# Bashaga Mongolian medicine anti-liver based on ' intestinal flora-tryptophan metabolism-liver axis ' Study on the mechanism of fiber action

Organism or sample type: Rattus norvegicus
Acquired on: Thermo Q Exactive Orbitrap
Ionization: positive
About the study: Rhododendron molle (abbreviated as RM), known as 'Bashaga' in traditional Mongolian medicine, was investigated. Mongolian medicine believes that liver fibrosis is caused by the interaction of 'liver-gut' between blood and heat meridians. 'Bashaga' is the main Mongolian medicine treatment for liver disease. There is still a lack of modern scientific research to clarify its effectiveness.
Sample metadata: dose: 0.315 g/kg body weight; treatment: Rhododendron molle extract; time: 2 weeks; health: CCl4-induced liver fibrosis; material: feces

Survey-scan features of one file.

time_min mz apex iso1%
4.41 419.279 3.5e5 -
4.41 458.298 3.5e5 -
4.41 257.190 3.1e5 -
4.41 336.239 2.4e5 -
4.44 611.342 8.3e5 -
4.44 455.865 7.8e5 -
4.44 420.346 3.7e5 -
4.44 379.247 3.2e5 -
4.44 115.964 2.4e5 -
4.48 908.707 2.7e6 72
4.48 467.315 1.8e6 -
4.48 454.858 8.8e5 -
4.48 347.306 6.2e5 -
4.51 331.226 1.8e6 22
4.51 409.831 6.9e5 74
4.51 196.017 5.8e5 -
4.51 257.226 5.4e5 -
4.51 343.227 4.0e5 -
4.51 345.133 4.0e5 -
4.51 191.107 3.3e5 -
4.51 306.190 2.7e5 -
4.51 474.293 2.1e5 -
4.55 313.216 1.8e6 19
4.55 469.295 1.5e6 -
4.55 415.321 1.5e6 28
4.55 441.300 1.3e6 -
4.55 461.326 1.2e6 32
4.55 447.272 1.2e6 -
4.55 418.836 1.1e6 61
4.55 637.214 1.1e6 -
4.55 373.254 1.0e6 -
4.55 267.195 1.0e6 -
4.55 475.305 9.4e5 -
4.55 427.842 9.2e5 48
4.55 464.218 8.4e5 -
4.55 273.137 7.9e5 -
4.55 123.044 7.7e5 -
4.55 407.294 7.6e5 -
4.55 135.117 7.2e5 -
4.55 385.274 6.8e5 -
4.55 503.299 6.5e5 -
4.55 234.613 5.8e5 -
4.55 309.257 5.2e5 -
4.55 515.298 5.1e5 -
4.55 277.180 5.1e5 -
4.55 155.994 4.9e5 -
4.55 471.274 4.5e5 -
4.55 491.282 4.4e5 -
4.55 389.195 4.3e5 -
4.55 165.127 3.6e5 -
4.55 549.340 3.2e5 -
4.55 105.070 3.1e5 -
4.55 133.065 3.0e5 -
4.55 143.086 2.8e5 -
4.55 407.205 2.6e5 -
4.55 107.086 2.6e5 -
4.58 359.149 2.6e6 -
4.58 159.117 2.2e6 17
4.58 437.303 2.1e6 32
4.58 351.253 1.9e6 30
4.58 453.300 1.9e6 34
4.58 431.277 1.8e6 -
4.58 491.336 1.6e6 30
4.58 173.133 1.4e6 -
4.58 294.651 1.4e6 42
4.58 161.132 1.4e6 -
4.58 277.143 1.3e6 -
4.58 147.117 1.3e6 -
4.58 445.256 1.3e6 -
4.58 319.242 1.3e6 -
4.58 345.279 1.2e6 -
4.58 299.128 1.1e6 -
4.58 550.245 9.6e5 -
4.58 247.169 9.4e5 -
4.58 289.216 8.8e5 -
4.58 246.121 8.6e5 -
4.58 242.248 8.4e5 -
4.58 485.289 8.0e5 -
4.58 301.216 7.8e5 -
4.58 381.278 7.7e5 -
4.58 547.360 7.1e5 -
4.58 477.283 7.1e5 -
4.58 327.268 7.1e5 -
4.58 319.227 6.6e5 -
4.58 267.159 6.6e5 -
4.58 439.284 6.5e5 -
4.58 213.164 6.2e5 -
4.58 410.410 6.1e5 -
4.58 399.289 5.9e5 -
4.58 395.241 5.6e5 -
4.58 519.332 5.5e5 -
4.58 501.284 5.4e5 -
4.58 199.148 5.4e5 -
4.58 325.252 5.3e5 -
4.58 241.195 5.0e5 -
4.58 221.117 4.7e5 -
4.58 259.169 4.5e5 -
4.58 412.235 4.3e5 -
4.58 273.221 4.3e5 -
4.58 442.280 4.3e5 -
